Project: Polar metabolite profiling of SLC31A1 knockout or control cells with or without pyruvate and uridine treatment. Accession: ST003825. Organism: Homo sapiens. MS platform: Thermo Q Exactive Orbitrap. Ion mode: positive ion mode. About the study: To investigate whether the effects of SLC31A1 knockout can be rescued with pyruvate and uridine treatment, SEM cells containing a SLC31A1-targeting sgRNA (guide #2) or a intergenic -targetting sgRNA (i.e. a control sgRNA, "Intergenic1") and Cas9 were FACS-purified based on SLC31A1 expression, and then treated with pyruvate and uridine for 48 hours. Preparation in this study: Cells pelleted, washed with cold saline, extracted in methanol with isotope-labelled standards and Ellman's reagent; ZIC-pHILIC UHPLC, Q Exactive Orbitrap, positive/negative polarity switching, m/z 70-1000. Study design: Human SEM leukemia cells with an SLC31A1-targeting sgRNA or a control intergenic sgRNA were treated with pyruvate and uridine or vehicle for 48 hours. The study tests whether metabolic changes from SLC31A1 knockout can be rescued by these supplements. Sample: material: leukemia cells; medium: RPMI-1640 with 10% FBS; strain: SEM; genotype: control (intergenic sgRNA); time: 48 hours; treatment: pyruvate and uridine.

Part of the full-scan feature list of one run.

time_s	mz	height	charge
596	380.117	1.4e5	-
596	451.118	1.3e5	-
596	149.071	9.9e4	-
596	352.122	9.5e4	-
596	202.071	8.7e4	-
596	166.050	8.3e4	-
597	215.055	2.7e5	-
597	269.099	1.3e5	-
597	574.159	1.1e5	-
597	447.071	1.0e5	-
597	197.044	9.7e4	-
597	309.226	6.8e4	-
597	324.058	6.8e4	-
597	278.122	6.4e4	-
597	384.092	6.1e4	-
597	212.043	6.1e4	-
597	114.055	4.6e4	-
599	233.065	3.1e5	-
599	392.117	2.0e5	-
599	276.118	1.4e5	-
599	615.149	1.2e5	-
599	473.131	6.3e4	-
599	251.088	6.0e4	-
599	136.039	5.4e4	-
599	431.091	5.0e4	-
599	204.081	4.8e4	-
600	137.065	1.0e5	-
600	140.034	4.5e4	-
602	658.024	1.4e5	-
602	757.080	1.1e5	-
602	396.111	9.3e4	-
602	490.139	8.2e4	-
602	481.098	7.3e4	-
602	351.091	6.7e4	-
602	233.076	5.8e4	-
602	338.107	4.2e4	-
602	89.071	3.8e4	-
603	324.091	3.9e5	1
603	277.102	2.9e5	-
603	216.086	2.9e5	-
603	296.096	2.8e5	-
603	295.112	1.8e5	-
603	439.019	1.5e5	-
603	213.087	1.4e5	-
603	259.092	9.1e4	-
603	177.066	7.9e4	-
603	258.080	7.6e4	-
603	359.107	7.5e4	-
603	398.127	7.2e4	-
603	351.042	6.9e4	-
603	234.061	5.1e4	-
603	267.090	4.4e4	-
603	455.121	4.3e4	-
603	189.087	4.3e4	-
603	170.117	3.9e4	-
605	322.075	3.2e5	-
605	325.075	2.7e5	-
605	231.011	2.3e5	-
605	194.118	1.3e5	-
605	226.056	1.1e5	-
605	296.130	8.7e4	-
605	88.112	8.6e4	-
605	313.051	6.8e4	-
605	371.059	6.4e4	-
605	350.107	6.1e4	-
605	425.091	5.8e4	-
605	309.092	5.3e4	-
605	170.045	4.5e4	-
605	181.097	4.2e4	-
606	337.087	4.0e5	1
606	206.066	1.3e5	-
606	164.055	1.1e5	-
606	595.112	1.0e5	-
606	307.076	9.3e4	-
606	414.075	8.7e4	-
606	249.045	8.4e4	-
606	422.128	8.0e4	-
606	235.092	7.9e4	-
606	142.050	5.6e4	-
606	230.113	5.5e4	-
606	438.122	4.8e4	-
606	300.091	4.4e4	-
606	349.134	3.9e4	-
608	129.018	2.6e5	-
608	203.102	1.1e5	-
608	244.045	1.0e5	-
608	209.003	9.2e4	-
608	418.096	8.0e4	-
608	201.087	7.7e4	-
608	188.055	7.0e4	-
608	250.111	6.3e4	-
608	187.071	6.3e4	-
608	270.059	6.2e4	-
608	461.014	5.4e4	-
608	290.086	5.3e4	-
608	344.057	5.1e4	-
608	101.060	4.1e4	-
609	444.133	2.2e5	1
609	390.063	7.1e4	-
609	214.091	6.8e4	-
609	529.081	6.5e4	-
609	386.128	4.2e4	-
609	176.055	3.8e4	-
609	290.098	3.2e4	-
611	363.052	2.0e5	-
611	358.096	1.9e5	-
611	204.050	1.7e5	-
611	248.124	1.6e5	-
611	246.060	1.4e5	-
611	335.096	9.5e4	-
611	381.041	8.7e4	-
611	137.071	6.2e4	-
611	412.107	5.9e4	-
611	349.053	5.5e4	-
611	556.148	4.5e4	-
611	377.117	3.9e4	-
611	183.077	3.8e4	-
611	146.045	3.5e4	-
612	264.071	2.0e5	-
612	401.069	1.2e5	-
612	332.060	9.7e4	-
612	262.103	5.7e4	-
612	405.099	5.4e4	-
612	388.143	5.1e4	-
612	379.133	5.0e4	-
612	247.056	4.8e4	-
612	359.108	3.7e4	-
612	125.038	3.0e4	-
614	236.076	1.0e5	-
614	353.106	1.0e5	-
614	284.097	6.0e4	-
614	164.103	5.0e4	-
614	416.138	4.9e4	-
614	158.045	4.7e4	-
614	165.068	2.9e4	-
615	221.077	1.4e5	-
615	482.113	6.6e4	-
615	207.061	5.3e4	-
615	315.070	4.4e4	-
615	211.024	3.7e4	-
615	132.102	3.5e4	-
617	433.094	1.8e5	1
617	368.080	1.1e5	-
617	203.066	4.1e4	-
617	150.998	4.0e4	-
617	250.056	3.9e4	-
617	351.073	3.4e4	-
618	391.086	3.6e5	1
618	314.107	2.5e5	-
618	390.101	1.1e5	-
618	185.165	3.0e4	-
620	297.060	4.1e4	-
621	346.039	1.2e5	-
621	112.050	1.1e5	-
623	263.123	2.5e5	-
623	248.087	5.9e4	-
623	340.122	3.8e4	-
623	394.094	3.6e4	-
623	431.091	3.4e4	-
623	179.064	3.3e4	-
624	266.087	3.8e5	-
624	335.072	2.1e5	-
624	463.070	1.4e5	-
624	172.024	7.0e4	-
624	290.145	6.0e4	-
624	304.102	5.1e4	-
624	89.071	3.5e4	-
624	386.091	3.3e4	-
626	369.052	2.7e5	-
626	339.102	2.2e5	-
626	408.112	2.1e5	1
626	319.076	1.8e5	-
626	484.128	1.5e5	-
626	385.086	7.1e4	-
626	421.095	4.9e4	-
626	387.102	4.7e4	-
626	404.128	4.2e4	-
626	494.112	3.8e4	-
626	385.026	3.7e4	-
626	322.112	3.7e4	-
626	188.092	3.6e4	-
626	160.133	3.2e4	-
626	116.107	3.1e4	-
627	442.117	1.6e5	-
627	440.102	9.6e4	-
627	618.146	6.0e4	-
627	485.053	3.7e4	-
627	113.071	3.3e4	-
629	223.075	3.7e5	-
629	273.072	2.1e5	-
629	345.041	1.7e5	-
629	489.084	1.4e5	-
629	285.071	8.5e4	-
629	540.156	6.9e4	-
629	314.086	5.5e4	-
629	453.086	4.8e4	-
629	430.106	4.5e4	-
629	490.139	4.0e4	-
629	467.100	3.7e4	-
629	315.173	3.3e4	-
